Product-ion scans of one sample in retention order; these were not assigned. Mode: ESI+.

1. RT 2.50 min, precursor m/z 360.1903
[139.0704,1000]
[360.1916,585]
[239.0836,275]
[157.0801,211]
[265.1000,198]
[97.0624,189]
[163.0708,149]
[144.0984,142]
[140.0736,108]
[283.1090,104]
[181.0789,88]
[121.0620,83]
[93.0678,77]
[95.0463,77]

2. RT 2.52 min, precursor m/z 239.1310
[134.0920,1000]
[148.1078,237]
[175.1175,110]
[84.0792,109]
[135.0949,86]
[176.1024,43]
[197.1233,42]
[165.0501,34]
[152.1016,30]
[166.1193,30]
[130.0825,30]
[158.0927,28]
[131.0811,27]
[211.1367,25]

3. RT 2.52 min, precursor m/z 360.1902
[139.0709,1000]
[360.1910,540]
[239.0825,236]
[97.0618,195]
[157.0810,180]
[265.0991,153]
[283.1088,135]
[163.0702,135]
[144.0968,88]
[93.0672,88]
[301.0638,85]
[121.0600,81]
[135.0760,72]
[85.0261,65]

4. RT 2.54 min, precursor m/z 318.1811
[85.0263,1000]
[157.0807,871]
[318.1811,626]
[139.0706,493]
[175.0906,365]
[111.0766,267]
[144.0969,221]
[259.1097,210]
[83.0833,183]
[241.0991,164]
[121.0608,92]
[158.0840,71]
[93.0670,55]
[213.1060,55]

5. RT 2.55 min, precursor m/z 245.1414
[130.0456,1000]
[84.0417,429]
[147.0714,199]
[129.0626,104]
[116.1033,69]
[83.0585,64]
[105.0666,46]
[210.1406,45]
[131.0491,45]
[119.0813,44]
[85.0462,38]
[133.0962,36]
[81.0690,35]
[91.0516,34]

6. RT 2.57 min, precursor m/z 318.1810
[85.0262,1000]
[157.0806,773]
[318.1810,489]
[139.0706,446]
[175.0908,282]
[111.0765,212]
[144.0972,208]
[83.0833,192]
[259.1088,143]
[241.0985,125]
[121.0605,69]
[129.0851,53]
[213.1046,52]
[158.0842,52]

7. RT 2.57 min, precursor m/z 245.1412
[130.0455,1000]
[84.0422,523]
[147.0709,125]
[129.0623,100]
[83.0583,61]
[131.0497,60]
[101.0681,58]
[116.1029,57]
[119.0809,50]
[91.0519,47]
[210.1444,47]
[133.0992,46]
[105.0673,42]
[198.1426,30]

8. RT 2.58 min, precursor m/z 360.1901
[139.0708,1000]
[360.1904,505]
[239.0831,272]
[157.0807,203]
[265.0983,193]
[97.0619,184]
[144.0975,102]
[283.1088,90]
[140.0740,87]
[163.0702,86]
[121.0606,80]
[135.0754,75]
[111.0769,65]
[93.0670,57]

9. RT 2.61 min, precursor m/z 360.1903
[139.0705,1000]
[360.1906,534]
[239.0840,245]
[265.0988,211]
[97.0617,197]
[157.0818,165]
[140.0740,97]
[163.0689,95]
[283.1085,91]
[144.0966,81]
[93.0674,73]
[135.0756,68]
[103.0359,65]
[85.0251,65]

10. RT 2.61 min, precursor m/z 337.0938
[137.0553,1000]
[136.0710,506]
[85.0257,275]
[337.0942,262]
[164.0653,242]
[162.0486,229]
[258.9533,143]
[179.0645,140]
[118.0607,139]
[144.0968,114]
[131.0641,86]
[218.0770,81]
[130.0617,73]
[264.0807,73]

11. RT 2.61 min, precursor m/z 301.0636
[130.0603,1000]
[138.0505,222]
[259.0768,213]
[99.0770,176]
[85.0262,170]
[170.0217,143]
[189.0408,141]
[241.0678,140]
[81.0676,134]
[144.0970,132]
[207.0454,121]
[171.0264,108]
[147.0757,94]
[84.0422,81]

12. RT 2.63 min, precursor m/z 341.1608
[136.0711,1000]
[137.0549,237]
[282.0885,207]
[162.0496,190]
[341.1592,186]
[264.0770,171]
[180.0598,148]
[85.0260,139]
[144.0968,98]
[137.0737,86]
[164.0653,55]
[179.0645,40]
[166.0805,40]
[150.0490,29]

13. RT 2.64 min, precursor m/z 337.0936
[136.0710,1000]
[137.0550,712]
[162.0489,438]
[337.0946,379]
[85.0264,191]
[164.0634,169]
[258.9527,152]
[264.0817,142]
[144.0973,118]
[282.0858,117]
[118.0618,104]
[276.9640,95]
[120.0763,94]
[180.0598,94]

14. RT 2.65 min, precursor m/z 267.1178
[91.0510,1000]
[130.0458,640]
[84.0423,513]
[148.0553,235]
[144.9881,215]
[151.0416,170]
[102.0521,169]
[131.0479,167]
[120.0757,160]
[169.0534,156]
[136.0712,143]
[162.9958,137]
[152.0267,134]
[131.0791,125]

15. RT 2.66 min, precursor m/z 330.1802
[123.0762,1000]
[151.0701,755]
[85.0260,650]
[330.1811,611]
[149.0544,509]
[95.0823,263]
[144.0967,235]
[154.0808,231]
[169.0791,147]
[253.0990,120]
[105.0298,108]
[105.0677,106]
[81.0679,100]
[225.1061,94]

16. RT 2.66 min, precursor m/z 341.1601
[136.0710,1000]
[341.1600,237]
[282.0883,223]
[85.0268,207]
[162.0502,190]
[264.0780,174]
[180.0592,142]
[144.0982,115]
[137.0730,85]
[179.0643,79]
[150.0500,62]
[137.0558,62]
[164.0639,59]
[133.0598,45]

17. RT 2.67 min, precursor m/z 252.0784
[145.0232,1000]
[177.0483,703]
[117.0292,367]
[149.0545,346]
[146.0262,76]
[89.0363,73]
[178.0513,67]
[134.0313,57]
[135.0382,36]
[203.0525,29]
[118.0326,25]
[148.1068,22]
[105.0292,19]
[185.0446,18]

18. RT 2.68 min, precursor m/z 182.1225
[139.0691,1000]
[124.0462,898]
[182.1227,205]
[126.0617,139]
[140.0752,109]
[138.0607,94]
[112.1083,70]
[153.0841,63]
[81.0683,39]
[125.0499,33]
[152.0757,25]
[97.0854,21]
[68.0497,17]
[154.1283,16]

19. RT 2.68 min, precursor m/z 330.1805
[123.0763,1000]
[151.0700,952]
[85.0260,722]
[330.1806,590]
[149.0548,397]
[95.0827,289]
[144.0972,227]
[253.0984,160]
[105.0659,137]
[169.0805,135]
[154.0798,114]
[229.0304,98]
[105.0300,96]
[225.1037,96]

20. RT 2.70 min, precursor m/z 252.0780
[145.0231,1000]
[177.0483,698]
[117.0287,345]
[149.0544,274]
[134.0320,76]
[89.0358,66]
[146.0280,60]
[178.0524,49]
[203.0508,41]
[185.0433,32]
[229.0289,28]
[135.0388,27]
[150.0544,25]
[163.0302,24]

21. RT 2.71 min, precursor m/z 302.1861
[81.0676,1000]
[99.0772,800]
[302.1868,792]
[85.0259,282]
[144.0969,233]
[243.1147,135]
[170.0201,102]
[145.0448,87]
[79.0519,67]
[138.0504,57]
[227.1187,54]
[100.0817,53]
[141.0126,52]
[82.0709,49]

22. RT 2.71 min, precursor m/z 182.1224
[139.0693,1000]
[124.0462,804]
[182.1227,233]
[126.0616,131]
[140.0742,89]
[114.1236,81]
[112.1086,65]
[138.0612,57]
[81.0688,39]
[125.0492,33]
[110.0569,31]
[135.0862,26]
[91.0502,25]
[79.0532,24]

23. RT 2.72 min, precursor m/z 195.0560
[149.1018,1000]
[123.0871,178]
[122.0796,162]
[121.0251,126]
[121.0702,98]
[150.1068,78]
[135.0841,59]
[136.0939,58]
[105.0310,56]
[177.0962,48]
[91.0524,39]
[139.0814,35]
[107.0553,34]
[77.0375,31]

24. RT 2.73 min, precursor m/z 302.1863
[81.0678,1000]
[302.1857,960]
[99.0772,951]
[144.0970,278]
[85.0265,233]
[243.1134,139]
[79.0532,106]
[159.0856,68]
[145.0434,68]
[82.0712,64]
[100.0798,56]
[141.0136,43]
[141.0860,30]
[129.0739,29]

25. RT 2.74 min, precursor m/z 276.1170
[135.0756,1000]
[163.0698,450]
[93.0671,237]
[121.0601,215]
[107.0451,187]
[181.0798,187]
[117.0656,181]
[107.0815,125]
[145.0597,93]
[91.0514,90]
[136.0799,72]
[153.0851,69]
[79.0525,64]
[164.0729,40]

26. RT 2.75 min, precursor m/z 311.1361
[311.1366,1000]
[309.1230,439]
[114.0622,299]
[149.0541,224]
[137.0923,142]
[292.1438,128]
[177.0475,108]
[106.9953,106]
[130.0463,106]
[293.1294,101]
[93.0662,100]
[247.0815,98]
[163.0347,98]
[221.0721,90]

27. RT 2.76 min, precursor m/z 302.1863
[81.0680,1000]
[99.0771,807]
[302.1863,790]
[144.0968,250]
[85.0263,188]
[159.0868,164]
[243.1156,102]
[145.0444,65]
[79.0512,65]
[132.0764,60]
[82.0711,52]
[100.0804,36]
[170.0534,34]
[130.0597,28]

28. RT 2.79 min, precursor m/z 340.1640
[133.0598,1000]
[85.0259,949]
[105.0664,549]
[161.0540,364]
[340.1634,357]
[144.0972,225]
[175.0722,155]
[235.0869,143]
[179.0639,132]
[151.0688,122]
[169.1275,104]
[255.0819,94]
[263.0804,91]
[119.0443,90]

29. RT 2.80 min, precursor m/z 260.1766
[85.0261,1000]
[160.0699,254]
[161.0913,188]
[201.1052,149]
[119.0818,146]
[260.1757,143]
[147.0743,135]
[135.0764,112]
[165.0847,109]
[202.0808,99]
[105.0666,98]
[91.0515,93]
[133.0951,76]
[143.0703,68]

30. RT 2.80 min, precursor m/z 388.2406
[133.0820,1000]
[89.0575,913]
[177.1062,364]
[193.1167,282]
[175.1060,253]
[371.2162,176]
[197.1106,131]
[386.1851,131]
[327.0990,122]
[177.0504,115]
[210.1086,110]
[288.2254,99]
[193.0782,98]
[193.0412,97]

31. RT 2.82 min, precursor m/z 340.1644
[85.0259,1000]
[133.0602,959]
[105.0667,574]
[340.1637,416]
[161.0540,374]
[144.0962,252]
[151.0710,251]
[235.0883,179]
[100.0726,139]
[179.0636,116]
[119.0466,105]
[169.1271,102]
[91.0523,91]
[175.0717,91]

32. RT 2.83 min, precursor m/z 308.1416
[133.0961,1000]
[151.1060,910]
[109.0977,473]
[153.0862,371]
[107.0822,307]
[85.0265,296]
[105.0659,284]
[169.1152,251]
[147.0394,214]
[81.0686,199]
[121.0615,195]
[85.0626,170]
[93.0686,157]
[306.1557,155]

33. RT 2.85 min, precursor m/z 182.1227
[139.0692,1000]
[124.0462,885]
[182.1229,226]
[126.0617,205]
[140.0758,133]
[138.0619,129]
[153.0844,88]
[152.0768,53]
[112.1083,36]
[125.0490,35]
[81.0676,19]
[82.0639,18]
[112.0833,17]
[154.1287,17]

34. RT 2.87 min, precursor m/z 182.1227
[139.0695,1000]
[124.0463,779]
[182.1233,207]
[126.0625,169]
[140.0757,146]
[138.0613,51]
[112.1079,35]
[125.0484,34]
[152.0770,32]
[153.0829,19]
[81.0688,17]
[96.0521,17]
[70.0654,12]
[82.0634,12]

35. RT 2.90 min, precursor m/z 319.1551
[130.0608,1000]
[85.0265,273]
[319.1554,177]
[176.0656,130]
[131.0643,106]
[137.0913,84]
[144.0967,76]
[260.0840,51]
[119.0824,44]
[110.1024,44]
[247.0763,43]
[161.0909,42]
[147.0748,40]
[145.0986,37]

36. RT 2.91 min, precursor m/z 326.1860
[85.0258,1000]
[123.0761,848]
[326.1879,563]
[147.0757,382]
[165.0857,312]
[119.0821,303]
[144.0961,259]
[107.0461,257]
[107.0829,229]
[81.0682,217]
[137.0911,190]
[93.0672,165]
[105.0654,153]
[251.1200,145]

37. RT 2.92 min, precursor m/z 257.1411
[130.0455,1000]
[84.0421,379]
[147.0715,142]
[129.0611,63]
[111.0765,62]
[83.0836,58]
[131.0483,48]
[128.1023,40]
[101.0677,34]
[83.0585,32]
[102.0521,22]
[85.0262,14]
[166.1168,13]
[85.0452,13]

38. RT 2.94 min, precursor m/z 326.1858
[85.0265,1000]
[123.0767,784]
[326.1857,394]
[165.0861,375]
[107.0824,304]
[144.0968,267]
[81.0684,206]
[149.0913,188]
[121.0961,160]
[137.0904,145]
[147.0776,126]
[251.1206,125]
[283.1133,116]
[135.0756,115]

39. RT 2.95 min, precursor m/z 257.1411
[130.0453,1000]
[84.0423,401]
[147.0718,142]
[111.0766,72]
[83.0838,65]
[129.0615,55]
[131.0488,45]
[101.0678,39]
[128.1027,39]
[83.0583,34]
[102.0520,26]
[85.0452,15]
[166.1171,11]

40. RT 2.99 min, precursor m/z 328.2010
[85.0259,1000]
[328.2019,409]
[107.0823,292]
[149.0913,223]
[144.0970,175]
[165.0855,173]
[121.0971,171]
[157.0445,141]
[137.0917,125]
[326.1852,110]
[109.0969,92]
[167.1023,91]
[251.1178,78]
[147.0745,75]

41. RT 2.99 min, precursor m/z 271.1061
[85.0261,1000]
[231.0459,367]
[213.1052,321]
[130.0461,298]
[213.0375,194]
[269.1259,130]
[83.0845,126]
[249.0559,104]
[144.0969,97]
[95.0825,97]
[131.0806,75]
[157.0120,73]
[129.0855,70]
[84.0422,68]

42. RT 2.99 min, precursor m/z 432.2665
[237.1399,1000]
[233.0616,603]
[275.0712,584]
[215.0521,505]
[133.0816,349]
[177.0487,333]
[85.0261,258]
[257.0667,258]
[249.0573,239]
[251.1177,229]
[238.1433,196]
[89.0558,196]
[231.0469,168]
[197.0425,149]

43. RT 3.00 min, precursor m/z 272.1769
[85.0261,1000]
[213.1052,244]
[272.1763,239]
[83.0834,120]
[231.0461,114]
[144.0968,97]
[213.0365,75]
[129.0865,43]
[111.0768,37]
[195.0268,34]
[86.0295,32]
[249.0555,32]
[214.1098,30]
[175.0209,26]

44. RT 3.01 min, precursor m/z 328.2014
[85.0263,1000]
[328.2016,485]
[144.0965,229]
[107.0814,216]
[149.0905,210]
[121.0967,169]
[157.0452,124]
[326.1847,105]
[167.1007,94]
[165.0859,93]
[93.0667,91]
[137.0916,87]
[131.0804,87]
[251.1200,80]

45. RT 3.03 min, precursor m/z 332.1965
[85.0264,1000]
[332.1964,661]
[171.0959,463]
[189.1060,441]
[125.0915,424]
[144.0970,235]
[149.0542,234]
[227.1206,233]
[273.1243,193]
[97.0981,145]
[255.1143,137]
[153.0859,129]
[135.0757,80]
[107.0820,69]

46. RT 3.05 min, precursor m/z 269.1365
[130.0457,1000]
[85.0260,999]
[95.0830,622]
[84.0423,395]
[213.1040,219]
[147.0728,199]
[123.0774,167]
[151.0707,125]
[93.0663,122]
[267.1121,112]
[129.0638,111]
[81.0686,99]
[144.0968,86]
[91.0520,83]

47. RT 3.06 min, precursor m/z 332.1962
[85.0261,1000]
[332.1962,490]
[189.1055,396]
[125.0917,394]
[171.0956,365]
[149.0542,222]
[144.0974,204]
[97.0977,147]
[227.1198,139]
[273.1245,138]
[255.1142,101]
[107.0815,82]
[330.2175,75]
[153.0855,72]

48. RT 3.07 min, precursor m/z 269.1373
[130.0454,1000]
[85.0263,691]
[95.0822,556]
[84.0420,390]
[147.0732,160]
[267.1105,126]
[217.0679,124]
[129.0619,119]
[151.0696,113]
[209.0708,112]
[213.1029,110]
[91.0528,105]
[81.0682,98]
[145.0963,98]

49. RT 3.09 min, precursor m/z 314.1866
[127.1075,1000]
[85.0262,585]
[155.1016,522]
[314.1846,516]
[93.0673,484]
[149.0540,341]
[217.0674,310]
[111.0771,304]
[144.0973,302]
[157.0447,217]
[232.1107,169]
[91.0515,168]
[105.0297,115]
[188.0634,102]

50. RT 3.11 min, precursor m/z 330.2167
[85.0261,1000]
[330.2162,493]
[107.0821,407]
[149.0550,301]
[328.2016,300]
[144.0977,260]
[149.0913,222]
[109.0973,202]
[133.0972,190]
[121.0970,176]
[151.1059,159]
[167.1015,135]
[253.1355,108]
[131.0807,105]

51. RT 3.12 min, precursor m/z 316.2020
[127.1075,1000]
[85.0262,513]
[155.1017,480]
[316.2025,309]
[157.0447,164]
[149.0546,159]
[144.0969,120]
[314.1860,108]
[93.0674,93]
[257.1315,68]
[128.1108,61]
[111.0771,55]
[95.0829,53]
[156.1057,48]

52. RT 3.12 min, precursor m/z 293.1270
[135.0395,1000]
[85.0264,851]
[293.1266,829]
[291.1216,415]
[237.0687,190]
[153.0490,183]
[151.0429,166]
[144.0985,118]
[107.0447,115]
[202.1017,113]
[180.0944,105]
[152.0264,104]
[81.0681,96]
[102.0886,92]

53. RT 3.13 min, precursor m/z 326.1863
[85.0263,1000]
[165.0857,783]
[149.0915,430]
[137.0916,422]
[107.0819,421]
[144.0970,365]
[326.1870,358]
[167.1007,282]
[121.0970,277]
[109.0971,216]
[157.0449,176]
[139.1073,130]
[79.0519,116]
[267.1123,113]

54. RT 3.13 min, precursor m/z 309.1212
[309.1215,1000]
[290.1656,626]
[120.0775,485]
[307.1054,405]
[217.0681,255]
[262.1713,229]
[199.0568,161]
[159.0864,151]
[137.0546,146]
[121.0981,143]
[188.0638,141]
[145.0625,110]
[134.0563,107]
[247.0905,104]

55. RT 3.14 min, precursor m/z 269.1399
[130.0453,1000]
[95.0825,633]
[84.0422,396]
[123.0756,164]
[147.0720,161]
[85.0255,125]
[129.0625,100]
[81.0679,67]
[140.1027,48]
[145.0972,40]
[96.0868,38]
[131.0473,38]
[101.0681,37]
[267.1098,37]

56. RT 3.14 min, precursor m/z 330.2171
[85.0262,1000]
[330.2177,495]
[149.0550,400]
[328.2009,282]
[107.0818,259]
[144.0963,251]
[133.0970,245]
[149.0914,215]
[109.0971,202]
[151.1062,193]
[121.0968,192]
[253.1341,137]
[167.1007,132]
[157.0452,114]

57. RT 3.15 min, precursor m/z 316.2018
[127.1074,1000]
[85.0260,465]
[155.1022,410]
[316.2017,327]
[149.0546,213]
[157.0438,161]
[144.0970,113]
[105.0316,74]
[111.0769,62]
[314.1847,61]
[95.0829,61]
[128.1106,60]
[257.1290,52]
[137.0914,47]

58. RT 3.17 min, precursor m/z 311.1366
[311.1372,1000]
[309.1224,250]
[120.0773,213]
[93.0670,195]
[243.0454,151]
[225.0367,146]
[111.0765,143]
[207.0256,111]
[149.0522,109]
[251.0153,102]
[85.0251,99]
[83.0839,85]
[269.0264,78]
[131.0810,77]

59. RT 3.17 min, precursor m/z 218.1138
[81.0682,1000]
[95.0823,771]
[146.0919,493]
[117.0664,346]
[79.0523,173]
[115.0498,171]
[216.1074,125]
[123.0759,122]
[132.0766,114]
[99.0779,111]
[91.0509,108]
[93.0675,87]
[105.0662,86]
[67.0539,68]

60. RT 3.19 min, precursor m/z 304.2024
[85.0262,1000]
[304.2024,379]
[144.0969,178]
[145.0450,119]
[227.1209,70]
[125.0918,60]
[83.0834,45]
[103.0363,42]
[97.0983,37]
[86.0296,36]
[245.1300,26]
[129.0730,21]
[145.0977,20]
[107.0816,19]

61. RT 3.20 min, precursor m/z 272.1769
[85.0262,1000]
[213.1053,195]
[272.1779,104]
[130.0456,95]
[144.0974,92]
[111.0764,73]
[86.0293,58]
[129.0862,58]
[157.0452,40]
[147.0731,32]
[84.0430,22]
[131.0473,22]
[97.0985,21]
[129.0677,18]

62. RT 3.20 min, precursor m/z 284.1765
[85.0262,1000]
[95.0827,224]
[284.1767,147]
[144.0970,145]
[225.1043,109]
[123.0766,70]
[86.0299,40]
[93.0671,31]
[81.0681,30]
[145.0980,22]
[129.0725,21]
[105.0663,18]
[67.0535,15]
[119.0804,14]

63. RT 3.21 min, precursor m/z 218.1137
[81.0682,1000]
[95.0827,985]
[146.0914,453]
[117.0652,381]
[79.0516,284]
[115.0504,250]
[216.1062,241]
[91.0517,190]
[123.0764,185]
[99.0788,163]
[105.0669,149]
[132.0756,149]
[131.0809,122]
[93.0677,118]

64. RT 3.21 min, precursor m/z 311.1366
[111.0765,1000]
[309.1209,873]
[311.1367,859]
[93.0668,356]
[225.0360,311]
[85.0261,260]
[144.0977,221]
[143.0809,161]
[243.0493,161]
[149.0532,154]
[207.0223,143]
[131.0811,140]
[232.1125,139]
[105.0653,136]

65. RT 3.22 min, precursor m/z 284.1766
[85.0265,1000]
[95.0825,214]
[144.0971,128]
[284.1768,105]
[225.1053,82]
[123.0764,63]
[86.0296,36]
[81.0679,32]
[129.0738,23]
[93.0671,23]
[91.0513,19]
[79.0527,18]
[67.0542,15]
[119.0825,14]

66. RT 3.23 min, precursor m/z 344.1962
[344.1967,1000]
[85.0261,852]
[137.0916,761]
[119.0816,714]
[239.1200,686]
[147.0757,575]
[165.0854,543]
[95.0825,416]
[144.0969,301]
[267.1157,150]
[109.0980,145]
[285.1244,129]
[91.0518,104]
[93.0671,94]

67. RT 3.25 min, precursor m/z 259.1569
[130.0455,1000]
[84.0422,380]
[95.0832,236]
[147.0728,185]
[130.1188,115]
[129.0613,107]
[131.0476,64]
[83.0588,54]
[105.0666,52]
[191.1004,46]
[101.0691,43]
[107.0805,43]
[119.0815,41]
[161.0902,41]

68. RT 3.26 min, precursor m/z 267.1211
[134.0920,1000]
[191.0642,731]
[163.0701,427]
[162.0862,205]
[161.1019,199]
[148.0469,139]
[197.1222,131]
[192.0671,108]
[135.0944,82]
[132.0517,68]
[131.0454,57]
[164.0730,52]
[160.0468,50]
[120.0765,48]

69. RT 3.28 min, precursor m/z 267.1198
[134.0921,1000]
[191.0639,687]
[163.0700,429]
[162.0862,236]
[161.1026,224]
[131.0444,157]
[148.0466,155]
[197.1216,101]
[192.0663,93]
[135.0943,82]
[132.0517,81]
[103.0502,56]
[164.0739,53]
[84.0785,49]

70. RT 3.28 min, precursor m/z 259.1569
[130.0456,1000]
[84.0422,331]
[147.0718,213]
[95.0831,210]
[130.1192,95]
[129.0619,87]
[131.0463,80]
[154.1175,74]
[119.0818,72]
[83.0582,58]
[101.0679,55]
[133.0965,53]
[105.0670,50]
[172.1270,47]

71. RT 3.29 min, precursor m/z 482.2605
[482.2608,1000]
[306.2332,714]
[271.1971,518]
[201.1574,471]
[253.1870,411]
[288.2231,395]
[215.1720,214]
[281.1379,184]
[270.2124,151]
[307.2355,151]
[267.1134,119]
[203.0616,105]
[272.1988,104]
[159.1115,98]

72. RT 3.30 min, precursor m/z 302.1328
[161.0910,1000]
[119.0818,787]
[147.0759,658]
[85.0264,461]
[105.0667,387]
[133.0966,329]
[189.0845,297]
[143.0804,295]
[91.0513,238]
[144.0974,181]
[117.0659,167]
[129.0660,164]
[107.0456,148]
[179.1007,132]

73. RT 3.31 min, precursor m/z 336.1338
[125.0194,1000]
[85.0264,803]
[175.0337,483]
[193.0435,363]
[277.0612,218]
[336.1337,180]
[144.0969,137]
[191.0652,105]
[209.0384,75]
[126.0224,65]
[176.0368,45]
[114.0628,42]
[147.0387,38]
[86.0293,37]

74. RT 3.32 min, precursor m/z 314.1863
[111.0767,1000]
[95.0826,542]
[113.0922,375]
[314.1857,265]
[144.0976,232]
[149.0545,147]
[85.0257,117]
[93.0673,84]
[91.0512,69]
[145.0458,63]
[112.0810,62]
[105.0328,53]
[312.1402,44]
[131.0823,40]

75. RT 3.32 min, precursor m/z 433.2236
[433.2234,1000]
[253.1359,828]
[85.0262,593]
[144.0977,335]
[151.1070,249]
[130.0819,208]
[169.1162,176]
[256.1452,153]
[123.1136,153]
[221.1469,118]
[254.1398,117]
[298.1910,81]
[145.0996,81]
[255.1499,80]

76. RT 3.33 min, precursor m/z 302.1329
[161.0908,1000]
[119.0814,729]
[147.0756,668]
[85.0264,478]
[105.0669,413]
[133.0968,373]
[189.0849,352]
[143.0814,335]
[91.0514,252]
[144.0967,232]
[117.0657,195]
[107.0456,161]
[129.0658,157]
[99.0773,145]

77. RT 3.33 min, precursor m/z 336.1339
[85.0262,1000]
[125.0190,910]
[175.0329,475]
[193.0428,388]
[191.0646,231]
[336.1342,219]
[277.0635,218]
[144.0971,172]
[114.0615,91]
[126.0232,79]
[209.0398,62]
[163.0688,57]
[91.0523,50]
[176.0348,40]

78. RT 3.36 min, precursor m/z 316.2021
[95.0828,1000]
[113.0924,461]
[316.2026,408]
[144.0972,133]
[96.0862,88]
[85.0264,75]
[149.0543,68]
[257.1311,64]
[145.0447,46]
[93.0672,34]
[114.0964,31]
[105.0297,27]
[67.0544,23]
[111.0749,22]

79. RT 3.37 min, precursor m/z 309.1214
[309.1216,1000]
[307.1049,78]
[287.0718,57]
[109.0607,56]
[120.0780,55]
[243.0450,53]
[107.0825,53]
[85.0291,45]
[81.0317,45]
[95.0835,44]
[195.0582,43]
[164.0630,43]
[117.0666,42]
[169.0948,42]

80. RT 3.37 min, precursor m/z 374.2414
[374.2423,1000]
[135.1121,941]
[153.1227,371]
[171.1321,281]
[107.0815,256]
[149.0539,254]
[144.0972,212]
[85.0264,201]
[215.1335,170]
[372.2268,167]
[93.0669,148]
[109.0977,141]
[297.1578,130]
[169.1163,121]

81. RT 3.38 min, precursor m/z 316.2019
[95.0828,1000]
[113.0924,389]
[316.2019,354]
[144.0972,111]
[96.0859,65]
[85.0265,64]
[149.0547,51]
[257.1289,44]
[93.0676,33]
[105.0301,27]
[114.0963,26]
[145.0438,25]
[67.0532,23]
[239.1208,19]

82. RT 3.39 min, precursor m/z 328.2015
[85.0263,1000]
[328.2019,573]
[107.0820,355]
[109.0974,283]
[125.0919,268]
[144.0972,259]
[149.0911,181]
[81.0685,170]
[123.1128,151]
[133.0967,131]
[167.1017,124]
[151.1073,123]
[123.0768,103]
[253.1334,94]

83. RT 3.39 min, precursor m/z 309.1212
[309.1205,1000]
[130.0604,58]
[138.0876,57]
[164.0649,49]
[136.0714,43]
[145.0943,39]
[119.0836,28]
[133.0977,27]
[307.1330,24]
[129.0627,22]
[139.0730,22]
[166.0809,22]
[151.0729,21]
[147.0764,21]

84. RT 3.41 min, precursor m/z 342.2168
[342.2165,1000]
[85.0265,829]
[95.0826,521]
[135.1124,454]
[163.1063,414]
[145.0964,369]
[121.0972,366]
[144.0969,356]
[139.1065,335]
[181.1166,214]
[153.1223,185]
[93.0667,152]
[123.0763,132]
[107.0814,129]

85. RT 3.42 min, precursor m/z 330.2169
[85.0261,1000]
[330.2178,298]
[149.0547,274]
[328.2005,261]
[123.1123,221]
[144.0971,190]
[107.0815,175]
[109.0978,168]
[81.0679,141]
[255.1517,140]
[125.0918,129]
[151.1067,87]
[133.0973,86]
[153.1224,81]

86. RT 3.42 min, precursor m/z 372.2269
[372.2270,1000]
[133.0968,316]
[151.1073,226]
[123.1127,185]
[144.0972,158]
[81.0683,133]
[213.0686,116]
[107.0816,110]
[169.1170,102]
[295.1448,99]
[85.0264,98]
[125.0919,96]
[105.0669,87]
[109.0977,77]

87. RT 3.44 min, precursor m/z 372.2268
[372.2264,1000]
[133.0973,372]
[151.1076,255]
[123.1129,211]
[144.0970,185]
[81.0680,169]
[85.0265,162]
[107.0822,151]
[125.0919,135]
[213.0688,122]
[105.0665,116]
[109.0976,112]
[169.1171,94]
[295.1436,86]

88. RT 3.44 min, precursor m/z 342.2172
[85.0264,1000]
[342.2173,651]
[144.0971,298]
[95.0827,297]
[135.1126,273]
[163.1067,271]
[121.0978,252]
[145.0964,218]
[139.1074,203]
[123.1131,144]
[181.1170,133]
[81.0679,116]
[153.1226,108]
[93.0670,100]

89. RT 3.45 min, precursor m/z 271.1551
[130.0457,1000]
[84.0422,377]
[147.0712,171]
[125.0922,91]
[129.0626,78]
[97.0983,62]
[101.0679,56]
[142.1186,47]
[131.0487,44]
[83.0580,37]
[107.0817,27]
[220.1638,25]
[102.0514,24]
[83.0831,22]

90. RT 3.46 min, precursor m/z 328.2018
[328.2014,1000]
[125.0920,954]
[123.0762,564]
[81.0682,521]
[85.0261,456]
[107.0823,418]
[144.0969,375]
[183.0961,314]
[123.1123,223]
[95.0829,204]
[326.1862,182]
[79.0520,140]
[109.0984,138]
[269.1291,89]

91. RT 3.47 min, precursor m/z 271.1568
[130.0456,1000]
[84.0424,407]
[147.0718,167]
[129.0620,80]
[125.0920,72]
[97.0985,60]
[131.0486,54]
[101.0679,50]
[142.1183,47]
[83.0582,41]
[102.0522,26]
[85.0265,25]
[83.0837,20]
[180.1324,16]

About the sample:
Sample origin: Homo sapiens
Mass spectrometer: impact
This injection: material: Urine; clinical group: non-type 1 diabetes; method: C18 RP-UHPLC, positive mode, Bruker Maxis Impact
Data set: SEED - Disease-associated microbial species, for disease diagnosis and preventionof Type I diabetes
MassIVE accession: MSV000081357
